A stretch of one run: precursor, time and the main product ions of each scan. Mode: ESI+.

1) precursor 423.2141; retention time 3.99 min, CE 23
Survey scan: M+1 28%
strong (>30%): 423.2136
medium (5-30%): 129.0605 282.7614 351.2030

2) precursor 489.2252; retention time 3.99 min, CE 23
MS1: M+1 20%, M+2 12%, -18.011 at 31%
strong (>30%): 489.2253
medium (5-30%): 58.9488 68.9924 108.9411 437.7050 459.1039

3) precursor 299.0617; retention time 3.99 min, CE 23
strong (>30%): 66.8845 130.9402 161.0449 225.1276 280.9523 299.0609

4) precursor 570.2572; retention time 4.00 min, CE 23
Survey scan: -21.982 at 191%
strong (>30%): 570.2575
medium (5-30%): 78.0520 87.9873 101.9929 184.0729 196.2513 261.9389 371.2274 416.1996 495.0880

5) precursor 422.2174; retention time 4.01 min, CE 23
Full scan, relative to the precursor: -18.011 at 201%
strong (>30%): 69.0780 82.8692 103.8708 103.9503 230.9085 306.3245 379.3557 387.7377

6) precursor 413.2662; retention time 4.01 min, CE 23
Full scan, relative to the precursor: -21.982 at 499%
strong (>30%): 413.2670
medium (5-30%): 54.8974 103.0018 149.9462 151.8707 202.0594 241.1812 268.2220 301.3452

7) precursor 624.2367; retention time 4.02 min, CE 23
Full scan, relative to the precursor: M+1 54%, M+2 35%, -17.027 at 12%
strong (>30%): 88.9242 165.8831 255.9169 285.8356 378.0904 505.7802 576.5766 611.9157

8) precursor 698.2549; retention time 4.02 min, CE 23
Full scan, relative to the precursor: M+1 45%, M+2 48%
strong (>30%): 75.0636 153.0109 221.0844 222.8092 239.0941 254.9718 263.9906 274.2170 277.0272 295.1027 369.1222 376.2042

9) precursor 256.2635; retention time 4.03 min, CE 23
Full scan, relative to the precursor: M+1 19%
strong (>30%): 256.2634

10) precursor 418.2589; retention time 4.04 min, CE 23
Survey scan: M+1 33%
strong (>30%): 57.0881 65.9471 122.1539 162.0728 292.0033 343.0362 350.8933

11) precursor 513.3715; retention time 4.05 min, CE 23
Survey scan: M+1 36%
strong (>30%): 184.0733 185.0770
medium (5-30%): 71.9606 149.0525 222.0817 245.2095 253.3013 272.9484

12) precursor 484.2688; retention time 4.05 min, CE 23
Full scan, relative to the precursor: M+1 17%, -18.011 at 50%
strong (>30%): 484.2750
medium (5-30%): 56.9337 75.9980 106.8821 149.9375 186.7956 270.9932

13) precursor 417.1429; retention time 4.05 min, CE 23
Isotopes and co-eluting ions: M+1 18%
strong (>30%): 291.0020
medium (5-30%): 67.0751 276.9865 358.1490 385.0845 417.1439

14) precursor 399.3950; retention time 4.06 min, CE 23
strong (>30%): 79.0985 88.0875 114.9787 199.0726 292.3049

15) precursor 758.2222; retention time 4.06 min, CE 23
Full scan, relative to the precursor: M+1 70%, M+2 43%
strong (>30%): 299.0617 355.0701 359.0289 415.0363 429.0890 503.1075
medium (5-30%): 149.0448 167.0555 221.0849 225.0431 239.0950 281.0511 295.1036 341.0185

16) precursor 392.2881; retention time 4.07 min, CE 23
strong (>30%): 52.9729 106.0579 127.0537 171.8827 195.0398 214.2267 311.2310 365.2927

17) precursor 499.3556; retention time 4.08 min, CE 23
strong (>30%): 184.0732 499.3557
medium (5-30%): 104.1070 426.8593

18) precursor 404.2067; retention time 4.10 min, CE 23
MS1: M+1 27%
strong (>30%): 59.0427 77.0840 84.9429 129.8569 132.1568 157.8623 180.0116 244.0284 328.8582

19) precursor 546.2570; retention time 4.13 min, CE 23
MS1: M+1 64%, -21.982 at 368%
strong (>30%): 546.2561
medium (5-30%): 202.0656
weak (<5%): 70.0236 77.0025 207.0670 357.1021 423.5197 447.1896 471.7309

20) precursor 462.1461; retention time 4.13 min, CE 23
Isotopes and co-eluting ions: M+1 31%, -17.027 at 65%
strong (>30%): 62.8915 77.4788 91.5316 208.8001 220.2985 431.4785

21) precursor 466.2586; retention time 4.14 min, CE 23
strong (>30%): 325.2739
medium (5-30%): 63.0078 301.2052 320.9384 447.9917 453.2057

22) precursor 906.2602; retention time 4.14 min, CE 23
strong (>30%): 107.9667 149.9629 355.0723 356.0696 378.2407 533.6927 573.0521 612.1641 755.9322 764.0532

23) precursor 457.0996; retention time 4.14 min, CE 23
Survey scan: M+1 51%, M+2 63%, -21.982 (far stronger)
strong (>30%): 342.7589 374.4474 457.0988
medium (5-30%): 140.1544 236.1796 356.1032

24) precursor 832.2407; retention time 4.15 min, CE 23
strong (>30%): 355.0696
medium (5-30%): 96.0488 161.1541 221.0847 239.0957 281.0510 299.0619 359.0282 375.9078 415.0345 429.0890 503.1068 713.8047 804.6366

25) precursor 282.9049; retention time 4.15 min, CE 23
strong (>30%): 77.0630 111.1308 256.7879

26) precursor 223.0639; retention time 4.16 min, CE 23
strong (>30%): 223.0639
medium (5-30%): 126.9705

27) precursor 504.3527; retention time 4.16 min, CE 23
strong (>30%): 84.0385 121.0416 191.2087 252.8956 299.0628 461.1962 478.2737 481.7596

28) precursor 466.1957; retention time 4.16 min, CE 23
strong (>30%): 325.2727
medium (5-30%): 69.9771 182.9368 235.1297 292.2552 325.2534 325.9813 326.0064

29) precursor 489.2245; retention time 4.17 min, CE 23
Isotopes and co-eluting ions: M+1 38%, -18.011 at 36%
strong (>30%): 489.2252
medium (5-30%): 418.9963 446.2365
weak (<5%): 54.9802 103.1300 103.8611 268.0508 280.6983 315.7589 435.6511

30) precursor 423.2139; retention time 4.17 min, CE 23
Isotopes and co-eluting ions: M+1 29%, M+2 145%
strong (>30%): 423.2137
weak (<5%): 141.1327 239.2073 258.7864 386.6783 416.6598

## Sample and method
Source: Homo sapiens
Mass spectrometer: Thermo Orbitrap Exploris 240
Material: cultured fibroblast cells
Time: 72 hours post infection
Strain: HFF-hTERT fibroblasts
Treatment: mock infection
Sample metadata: infection status: Uninfected
Dataset: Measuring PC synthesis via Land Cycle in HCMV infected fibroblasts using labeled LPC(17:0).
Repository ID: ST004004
